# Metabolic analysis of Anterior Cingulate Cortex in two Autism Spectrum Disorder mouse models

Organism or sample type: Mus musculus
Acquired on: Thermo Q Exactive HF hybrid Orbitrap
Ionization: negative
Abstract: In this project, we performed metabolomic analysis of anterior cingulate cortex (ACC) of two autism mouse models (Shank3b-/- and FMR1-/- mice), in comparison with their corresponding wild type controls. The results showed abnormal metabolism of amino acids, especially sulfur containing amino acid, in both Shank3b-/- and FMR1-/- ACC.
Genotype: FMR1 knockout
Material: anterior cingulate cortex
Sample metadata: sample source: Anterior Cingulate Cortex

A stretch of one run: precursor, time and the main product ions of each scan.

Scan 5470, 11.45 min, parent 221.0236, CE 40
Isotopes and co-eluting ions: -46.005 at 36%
strong (>30%): 221.0238
medium (5-30%): 89.0026
weak (<5%): 51.9624 87.0069 105.1355 142.9256 149.1217 177.0172

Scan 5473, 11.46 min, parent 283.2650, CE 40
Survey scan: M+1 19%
strong (>30%): 283.2650
weak (<5%): 283.1921 283.2057 283.3407

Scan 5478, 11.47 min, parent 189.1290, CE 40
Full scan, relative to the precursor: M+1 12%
strong (>30%): 189.1293
medium (5-30%): 51.9022 59.0141 74.9335 99.9266 143.9146 163.8656

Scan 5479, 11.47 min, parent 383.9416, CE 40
strong (>30%): 59.0140
medium (5-30%): 213.1338 214.8440 235.9763 302.3077

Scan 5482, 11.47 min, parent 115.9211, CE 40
strong (>30%): 99.9261 115.9210
weak (<5%): 100.9263

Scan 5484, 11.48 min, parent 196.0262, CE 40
strong (>30%): 80.9490 132.0131 133.0093 142.0853 176.0199

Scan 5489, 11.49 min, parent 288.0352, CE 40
strong (>30%): 288.0351
medium (5-30%): 79.0770 92.0179 105.0912

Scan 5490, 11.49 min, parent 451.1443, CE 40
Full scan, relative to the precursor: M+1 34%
strong (>30%): 79.9141 99.9264 115.9210 116.9288

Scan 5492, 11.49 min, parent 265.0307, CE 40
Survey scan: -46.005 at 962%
strong (>30%): 133.0094 265.0306
medium (5-30%): 60.9773 73.9913 78.9482 129.9160 131.0139 142.9250 221.0239 247.0199

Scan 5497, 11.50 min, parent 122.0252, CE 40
strong (>30%): 66.0351 94.0299 122.0252

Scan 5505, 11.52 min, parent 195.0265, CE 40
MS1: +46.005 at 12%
strong (>30%): 83.0093 131.0157 132.0132 133.0109 175.0228 176.8953 177.0190
medium (5-30%): 172.0056

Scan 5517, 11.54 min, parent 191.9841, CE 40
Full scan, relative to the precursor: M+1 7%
strong (>30%): 59.0140
medium (5-30%): 107.9271
weak (<5%): 53.9884 86.9427 166.1199
